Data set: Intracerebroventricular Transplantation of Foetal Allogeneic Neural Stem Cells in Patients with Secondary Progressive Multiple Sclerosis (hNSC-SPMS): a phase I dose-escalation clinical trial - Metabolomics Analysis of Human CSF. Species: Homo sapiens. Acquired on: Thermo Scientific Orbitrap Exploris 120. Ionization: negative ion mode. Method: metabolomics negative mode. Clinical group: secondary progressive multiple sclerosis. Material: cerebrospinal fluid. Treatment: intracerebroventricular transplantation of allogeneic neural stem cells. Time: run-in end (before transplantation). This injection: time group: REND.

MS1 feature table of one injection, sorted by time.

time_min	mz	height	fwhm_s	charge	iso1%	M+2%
3.27	391.3147	2.9e5	2	-	-	-
3.27	727.1408	9.7e4	2	-	-	-
3.27	636.1280	7.3e4	1	-	-	-
3.27	857.0932	8.8e5	1	1	68	83
3.27	639.1280	4.8e5	4	1	45	32
3.27	801.1079	4.2e5	2	-	-	-
3.27	885.1115	9.1e4	1	-	-	-
3.28	821.1165	3.3e5	2	1	72	61
3.28	92.0214	2.1e5	1	-	-	-
3.28	806.1041	1.9e5	5	-	-	-
3.28	797.1648	8.2e4	1	-	-	-
3.28	103.0037	6.9e4	2	-	-	-
3.29	802.1091	2.9e5	3	-	-	-
3.29	959.1499	1.8e5	3	1	89	-
3.29	100.9336	1.5e5	6	-	-	-
3.29	119.9329	1.2e5	2	-	-	-
3.29	824.1153	1.0e5	1	-	-	-
3.29	804.1064	5.6e5	4	-	-	-
3.29	80.9169	5.4e5	24	-	-	-
3.29	805.1046	4.7e5	4	-	-	-
3.29	159.9425	1.5e5	8	-	-	-
3.29	118.0159	1.5e5	9	-	-	-
3.29	523.1339	9.1e4	3	-	-	-
3.30	126.9647	7.0e5	9	-	-	-
3.30	150.0092	5.1e5	2	-	-	-
3.30	317.0547	1.6e5	2	-	-	-
3.30	365.1641	1.2e5	2	-	-	-
3.30	807.1022	1.1e5	2	-	-	-
3.30	655.1240	1.3e6	2	1	64	30
3.30	387.0972	9.8e5	2	1	22	-
3.30	74.9908	9.5e5	2	-	-	-
3.30	275.0543	6.6e5	2	-	-	-
3.30	956.1515	5.5e5	3	1	84	74
3.30	93.0013	4.3e5	2	-	-	-
3.30	99.9258	3.1e5	7	-	-	-
3.30	641.1073	2.9e5	3	-	-	-
3.30	151.0065	2.8e5	2	-	-	-
3.30	277.0514	2.5e5	2	-	-	-
3.30	316.0573	2.1e5	2	-	-	-
3.30	226.0616	1.4e5	2	-	-	-
3.31	669.1751	4.4e5	2	1	59	40
3.31	652.1593	2.2e5	2	-	-	-
3.31	875.1448	2.2e5	2	-	-	-
3.31	119.9470	2.1e5	2	-	-	-
3.31	359.0840	1.9e5	2	-	-	-
3.31	173.0251	1.5e5	1	-	-	-
3.31	241.0740	9.0e4	3	-	-	-
3.31	803.1060	1.0e6	4	-	-	-
3.31	652.1232	4.3e5	2	-	-	-
3.31	580.0709	2.1e5	3	1	52	-
3.31	160.9375	2.1e5	6	-	-	-
3.31	161.9136	2.0e5	4	-	-	-
3.31	217.8539	1.7e5	6	-	-	-
3.31	737.1418	1.4e5	2	-	-	-
3.32	795.1471	9.4e5	2	1	63	65
3.32	669.1205	8.3e5	3	1	57	39
3.32	126.9050	6.1e5	11	-	-	-
3.32	798.1449	5.2e5	2	1	56	25
3.32	579.0705	3.4e5	3	-	-	-
3.32	667.1413	2.7e5	1	-	-	-
3.32	822.1661	2.0e5	3	1	67	-
3.32	736.1452	1.3e5	2	-	-	-
3.32	93.0199	3.0e5	2	-	-	-
3.32	685.1155	2.8e5	2	-	-	-
3.32	597.0821	1.4e5	4	-	-	-
3.32	357.0141	1.1e5	1	-	-	-
3.32	449.0777	1.3e6	2	1	18	-
3.32	301.0058	8.9e5	2	-	-	-
3.32	447.0645	7.3e5	2	1	15	16
3.32	519.1036	6.2e5	1	1	35	-
3.32	463.0957	4.7e5	2	1	26	-
3.32	491.0904	4.6e5	2	-	-	-
3.32	527.0880	3.9e5	1	-	-	-
3.32	433.0663	3.6e5	2	1	34	-
3.32	523.0623	3.1e5	2	1	50	-
3.32	584.1379	2.6e5	1	-	-	-
3.33	302.0054	1.7e5	1	-	-	-
3.33	248.0800	2.7e5	2	-	-	-
3.33	158.8709	8.6e4	1	-	-	-
3.33	228.9661	7.9e4	1	-	-	-
3.34	375.2935	1.3e6	2	1	18	-
3.34	365.2648	1.1e6	2	-	-	-
3.34	595.1021	9.7e5	2	1	45	38
3.34	367.2618	4.0e5	2	-	-	-
3.34	658.0972	3.0e5	3	1	48	-
3.34	879.0857	1.8e5	1	1	69	-
3.34	161.0456	1.1e5	2	-	-	-
3.34	824.1447	4.0e5	2	1	71	57
3.34	120.0316	2.9e5	65	-	-	-
3.34	340.2032	9.9e4	4	-	-	-
3.35	587.3393	5.2e5	2	-	-	-
3.35	269.2487	3.8e5	4	-	-	-
3.35	593.3732	1.9e5	4	-	-	-
3.35	163.0401	1.0e5	2	-	-	-
3.35	441.2634	9.3e4	1	-	-	-
3.35	171.1027	7.8e4	4	-	-	-
3.35	627.5571	2.8e5	2	1	41	-
3.35	701.5941	2.4e5	2	1	35	-
3.35	429.2133	7.5e4	1	-	-	-
3.35	241.2173	6.1e4	4	-	-	-
3.36	534.4094	4.5e5	5	-	-	-
3.36	477.2890	3.3e5	3	-	-	-
3.36	467.2867	2.3e5	8	1	28	-
3.36	365.1642	1.9e5	3	-	-	-
3.36	281.2487	1.0e5	3	-	-	-
3.36	149.0609	7.2e4	4	-	-	-
3.36	599.5258	7.0e4	2	-	-	-
3.36	431.0322	6.5e4	2	-	-	-
3.36	121.0296	6.3e4	3	-	-	-
3.36	400.3069	1.2e6	3	1	22	-
3.36	613.5414	4.0e5	3	1	48	16
3.36	473.3852	3.5e5	2	1	24	-
3.36	533.3519	3.5e5	3	1	32	-
3.36	683.5831	2.7e5	2	1	42	-
3.36	617.4821	1.9e5	3	1	52	-
3.36	831.6933	1.6e5	1	1	49	-
3.36	873.6492	1.3e5	2	1	64	-
3.36	524.0802	1.1e5	7	-	-	-
3.36	611.5254	7.2e4	2	-	-	-
3.36	283.2643	1.3e6	2	1	23	-
3.36	641.5729	2.2e5	2	1	53	-
3.36	785.6696	9.2e4	3	-	-	-
3.37	455.2317	2.7e5	2	-	-	-
3.37	420.2960	1.1e5	2	-	-	-
3.37	561.3646	8.5e4	2	-	-	-
3.37	128.0354	7.1e4	3	-	-	-
3.38	677.5495	3.0e5	2	1	46	47
3.38	443.2419	2.1e5	2	-	-	-
3.38	655.4219	2.1e5	1	-	-	-
3.38	588.3415	1.7e5	2	-	-	-
3.38	445.2394	1.3e5	2	-	-	-
3.38	93.0205	1.1e5	1	-	-	-
3.38	611.3834	1.0e5	4	-	-	-
3.38	795.5503	9.0e4	5	-	-	-
3.38	520.3935	8.0e4	4	-	-	-
3.38	298.1564	6.5e4	14	-	-	-
3.38	115.0038	6.3e4	3	-	-	-
3.38	821.1163	7.5e5	2	-	-	-
3.38	581.1040	5.3e5	5	1	46	31
3.38	822.1660	3.2e5	2	1	76	54
3.38	816.1792	3.0e5	5	-	-	-
3.38	371.0657	2.3e5	2	-	-	-
3.38	589.3360	2.3e5	3	-	-	-
3.38	653.4590	1.7e5	1	-	-	-
3.38	877.1055	1.4e5	1	1	45	-
3.38	569.3287	1.4e5	4	-	-	-
3.38	429.2135	1.3e5	2	-	-	-
3.38	567.0886	9.0e4	4	-	-	-
3.38	441.2630	8.2e4	2	-	-	-
3.38	147.0187	8.0e4	4	-	-	-
3.38	535.4126	7.2e4	5	-	-	-
3.38	91.0229	7.2e4	2	-	-	-
3.38	298.0512	7.0e4	1	-	-	-
3.39	795.1472	1.2e6	1	1	67	78
3.39	822.1169	6.9e5	1	1	74	37
3.39	857.0928	6.3e5	2	1	72	88
3.39	884.1125	2.0e5	1	1	71	45
3.39	419.1513	1.4e5	1	-	-	-
3.39	536.3808	1.3e5	3	1	35	-
3.39	955.1225	1.3e5	5	-	-	-
3.39	731.0666	1.2e5	4	1	59	68
3.39	650.1256	8.5e4	1	-	-	-
3.39	735.1444	7.9e4	2	1	57	-
3.39	804.5754	7.3e4	2	-	-	-
3.39	136.8917	9.1e5	2	-	-	-
3.39	135.8948	3.4e5	2	-	-	-
3.39	575.1057	1.3e5	1	-	-	-
3.39	225.0621	1.2e5	2	-	-	-
3.39	137.8919	1.2e5	1	-	-	-
3.39	633.0759	9.2e4	2	-	-	-
3.39	349.0552	8.1e4	1	-	-	-
3.39	366.2203	7.9e4	3	-	-	-
3.40	367.2434	1.2e5	13	1	32	-
3.40	126.9359	7.1e4	16	-	-	-
3.40	78.9189	4.9e5	13	-	-	-
3.40	747.1910	3.4e5	4	1	33	-
3.40	93.0206	1.5e5	5	-	-	-
3.41	729.1779	8.5e5	4	1	58	43
3.41	951.1249	5.4e5	5	1	90	70
3.41	815.1787	4.7e5	5	-	-	-
3.41	611.1331	2.5e5	3	1	45	26
3.41	418.3441	8.1e4	10	-	-	-
3.41	309.1742	6.7e4	8	-	-	-
3.42	269.2486	3.0e5	2	1	23	-
3.42	99.9257	2.4e5	4	-	-	-
3.42	817.1776	2.2e5	6	1	49	29
3.42	116.9724	1.4e5	16	-	-	-
3.42	158.9119	8.7e4	15	-	-	-
3.42	956.1223	6.5e4	4	-	-	-
3.42	949.1312	6.3e4	3	-	-	-
3.42	749.1335	3.6e5	4	-	-	-
3.42	653.0888	1.5e5	4	-	-	-
3.42	80.0016	6.4e4	8	-	-	-
3.42	157.1234	6.1e4	1	-	-	-
3.43	826.1438	6.1e4	4	-	-	-
3.44	861.0742	4.7e5	3	-	-	-
3.44	655.0855	1.1e5	4	-	-	-
3.44	862.0747	4.3e5	3	1	82	45
3.44	871.1113	1.7e5	3	1	71	88
3.44	838.1858	1.2e5	7	-	-	-
3.44	118.0159	1.1e5	16	-	-	-
3.44	750.1329	1.0e5	4	-	-	-
3.44	654.0883	8.4e4	6	-	-	-
3.44	160.9115	7.6e4	17	-	-	-
3.44	825.1425	7.1e4	4	-	-	-
3.45	737.1231	1.8e5	2	1	60	65
3.45	898.1528	1.6e5	4	-	-	-
3.45	835.1322	1.3e5	2	1	74	-
3.45	959.1496	1.2e5	2	-	-	-
3.45	827.1414	6.2e4	1	-	-	-
3.45	896.1545	6.3e5	3	-	-	-
3.45	78.9189	4.9e5	1	-	-	-
3.45	611.0969	2.1e5	2	1	40	23
3.45	447.0640	1.8e5	2	-	-	-
3.45	117.9327	8.5e4	1	-	-	-
3.46	519.1036	8.8e5	2	1	39	18
3.46	803.1061	8.1e5	3	1	62	48
3.46	579.1249	4.5e5	2	1	46	40
3.46	859.0909	3.2e5	1	1	58	-
3.46	555.0803	2.0e5	2	1	51	71
3.46	821.1165	2.0e5	2	1	81	65
3.46	475.1316	1.4e5	2	-	-	-
3.46	565.1089	1.2e5	2	-	-	-
3.46	449.0609	6.1e4	3	-	-	-
3.46	897.1533	2.9e5	4	-	-	-
3.46	857.0931	2.7e5	2	1	86	-
3.46	403.0921	1.5e5	1	-	-	-
3.46	511.1082	8.4e4	2	-	-	-
3.46	732.0667	7.7e4	2	-	-	-
3.46	448.0639	7.2e4	2	-	-	-
3.47	895.1546	1.1e6	3	-	-	-
3.47	707.0943	6.1e4	2	-	-	-
3.47	795.1467	6.3e5	2	1	73	95
3.47	822.1662	2.0e5	2	1	59	54
3.47	800.1424	8.1e4	2	-	-	-
3.47	877.1052	6.9e4	3	1	84	-
3.47	805.1763	6.6e4	1	-	-	-
3.49	155.0018	3.6e5	10	-	-	-
3.49	799.1433	1.3e5	3	-	-	-
3.49	93.0206	1.2e5	3	-	-	-
3.49	497.0928	1.2e6	20	1	35	-
3.49	126.9050	6.4e5	11	-	-	-
3.49	123.9021	4.5e5	7	-	-	-
3.49	746.1688	8.7e4	3	-	-	-
3.49	103.0037	7.6e4	18	-	-	-
3.50	141.0169	8.2e5	12	-	-	-
3.50	371.0658	3.0e5	3	1	19	17
3.50	667.1414	2.7e5	4	1	56	40
3.50	595.1018	2.6e5	5	1	51	47
3.50	168.9894	9.3e4	4	-	-	-
3.50	655.0684	6.8e4	2	-	-	-
3.50	300.0258	6.8e4	4	-	-	-
3.50	483.0948	6.5e4	1	-	-	-
3.50	190.8847	6.1e4	7	-	-	-
3.50	510.3650	4.3e5	14	-	-	-
3.50	68.9958	3.2e5	16	-	-	-
3.50	793.1680	2.2e5	3	1	78	66
3.50	312.1721	1.6e5	17	-	-	-
3.50	481.0980	1.1e5	2	-	-	-
3.50	783.0903	8.4e4	2	-	-	-
3.50	301.0234	6.1e4	4	-	-	-
3.50	295.2642	6.0e4	2	-	-	-
3.50	89.0244	3.0e5	15	-	-	-
3.50	136.8632	2.8e5	8	-	-	-
3.51	299.0264	3.6e5	3	-	-	-
3.51	956.1512	2.8e5	4	1	80	66
3.51	512.3620	1.7e5	8	-	-	-
3.51	160.9374	1.5e5	3	-	-	-
3.51	161.9136	1.4e5	11	-	-	-
3.51	524.1117	1.2e5	17	-	-	-
3.51	755.2397	6.5e4	5	1	72	-
3.51	130.9573	6.3e4	13	-	-	-
3.51	163.0399	6.1e4	3	-	-	-
3.52	929.1328	1.1e6	7	1	74	93
3.52	99.9257	2.5e5	5	-	-	-
3.52	631.1146	6.2e4	2	-	-	-
3.52	705.0971	8.5e4	2	1	67	56
3.53	266.1513	6.0e4	10	-	-	-
3.53	373.0452	2.5e5	3	-	-	-
3.54	824.1452	3.0e5	2	1	65	48
3.54	761.1498	3.0e5	2	1	62	55
3.54	879.0855	1.7e5	2	1	64	55
3.54	225.0077	7.6e4	4	-	-	-
3.54	121.0296	7.0e4	11	-	-	-
3.54	283.0315	1.5e5	2	-	-	-
3.55	855.1133	9.4e4	2	-	-	-
3.55	179.0350	7.3e4	5	-	-	-
3.55	789.1449	7.1e4	4	1	79	39
3.55	157.1234	6.0e4	8	-	-	-
3.55	803.1601	3.7e5	3	1	69	51
3.56	92.9280	1.0e5	12	-	-	-
3.56	500.0896	2.3e5	16	-	-	-
3.56	167.8367	1.5e5	6	-	-	-
3.56	342.1779	1.0e5	9	-	-	-
3.56	536.3810	9.9e4	10	-	-	-
3.56	197.0223	6.4e4	9	-	-	-
3.57	153.8686	7.7e4	5	-	-	-
3.57	760.1710	7.5e4	2	-	-	-
3.57	74.9907	7.0e4	3	-	-	-
3.57	485.2711	6.0e4	9	-	-	-
3.58	795.1469	5.2e5	3	1	56	63
3.58	669.1208	3.3e5	3	1	56	46
3.58	579.0701	1.7e5	3	1	43	25
3.58	884.1118	9.4e4	2	-	-	-
3.58	761.1683	7.6e4	2	-	-	-
3.58	453.2711	6.7e4	3	-	-	-
3.58	841.0812	6.2e4	2	-	-	-
3.58	149.0608	6.2e4	13	-	-	-
3.58	857.0926	6.3e5	2	1	78	89
3.58	821.1163	2.3e5	2	1	74	59
3.58	968.2240	2.1e5	4	-	-	-
3.58	970.2233	1.4e5	4	1	57	24
3.58	731.0662	6.6e4	3	-	-	-
3.58	839.0823	6.2e4	2	-	-	-
3.59	499.0895	6.7e5	18	-	-	-
3.59	341.1740	6.5e5	12	-	-	-
3.59	343.1710	3.3e5	9	1	14	-
3.59	735.1438	3.0e5	2	1	68	78
3.59	759.1707	1.4e5	2	-	-	-
3.59	677.5497	9.8e4	11	-	-	-
3.59	817.1576	9.7e4	8	-	-	-
3.59	307.1944	6.1e4	2	-	-	-
3.59	371.0659	2.7e5	2	-	-	-
3.59	535.4028	6.7e4	4	-	-	-
3.59	969.2247	2.0e5	4	-	-	-
3.59	160.9374	1.9e5	2	-	-	-
3.59	112.9881	1.8e5	6	-	-	-
3.59	158.8709	1.7e5	9	-	-	-
3.59	174.8871	7.1e4	12	-	-	-
3.59	94.9251	6.8e4	10	-	-	-
3.60	134.8649	6.3e5	17	-	-	-
3.60	134.8661	3.3e5	20	-	-	-
3.60	136.8632	3.2e5	6	-	-	-
3.60	137.8919	1.1e5	6	-	-	-
3.60	169.8337	1.3e5	6	-	-	-
3.61	445.2392	6.8e4	3	-	-	-
3.61	115.9208	6.5e4	2	-	-	-
3.62	132.8679	1.1e6	18	-	-	-
3.62	159.9393	8.8e5	11	-	-	-
3.62	125.9003	4.2e5	11	-	-	-
3.62	136.8632	3.4e5	3	-	-	-
3.62	118.9183	1.6e5	8	-	-	-
3.62	366.2497	9.6e4	2	-	-	-
3.62	425.0710	8.0e4	11	-	-	-
3.62	748.1482	1.2e6	2	1	54	36
3.62	685.1517	1.0e6	2	1	59	42
3.62	149.0096	7.8e5	5	-	-	-
3.62	803.0870	7.4e5	2	1	75	57
3.62	217.8539	3.2e5	13	-	-	-
3.62	92.0216	1.2e5	5	-	-	-
3.62	677.1043	6.2e4	1	-	-	-
3.63	216.8538	1.3e6	13	-	-	-
3.63	505.0512	5.0e5	2	1	33	27
3.63	667.1412	3.7e5	2	1	60	48
3.63	125.8991	3.4e5	6	-	-	-
3.63	160.9374	2.3e5	1	-	-	-
3.63	523.0620	2.2e5	2	-	-	-
3.63	423.0740	1.6e5	18	-	-	-
3.63	295.2644	1.5e5	3	-	-	-
3.63	218.8520	1.2e5	4	-	-	-
3.63	449.3404	8.4e4	3	-	-	-
3.63	221.8004	7.0e4	3	-	-	-
3.63	366.2219	1.6e5	4	-	-	-
3.63	112.9550	1.2e5	3	-	-	-
3.63	256.8463	1.0e5	5	-	-	-
3.63	277.1843	9.2e4	3	-	-	-
3.63	655.1226	7.0e4	2	-	-	-
3.64	862.0754	2.6e5	2	1	78	37
3.64	954.2332	9.7e4	2	-	-	-
3.64	306.1967	9.1e4	1	-	-	-
3.64	123.9021	1.1e6	11	-	-	-
3.64	806.1348	7.0e5	3	1	61	52
3.64	861.0738	2.6e5	2	-	-	-
3.64	951.2341	2.5e5	3	-	-	-
3.64	256.2364	1.7e5	1	-	-	-
3.64	896.1554	1.4e5	1	-	-	-
3.64	135.0425	9.4e4	6	-	-	-
3.64	795.5501	7.5e4	2	-	-	-
3.64	418.3439	6.2e4	3	-	-	-
3.64	201.9575	1.5e5	3	-	-	-
3.64	157.1235	1.1e5	2	-	-	-
3.64	129.0557	9.8e4	2	-	-	-
3.64	248.5817	9.1e4	2	-	-	-
3.64	136.8931	8.8e4	2	-	-	-
3.64	227.2018	7.9e4	3	-	-	-
3.65	877.5096	1.7e5	2	-	-	-
3.65	872.1101	1.4e5	1	1	89	-
3.65	306.2012	1.1e5	2	-	-	-
3.65	805.5794	7.0e4	2	-	-	-
3.65	114.9363	2.8e5	5	-	-	-
3.65	92.0216	2.6e5	2	-	-	-
3.65	835.1324	2.0e5	2	-	-	-
3.65	214.8593	1.8e5	5	-	-	-
3.65	392.3094	1.4e5	4	-	-	-
3.65	587.3389	1.3e5	2	-	-	-
3.65	837.1308	1.3e5	1	-	-	-
3.65	222.1249	1.1e5	7	-	-	-
3.65	955.1205	1.1e5	2	-	-	-
3.66	732.1175	4.0e5	2	-	-	-
3.66	857.0932	3.8e5	2	1	59	99
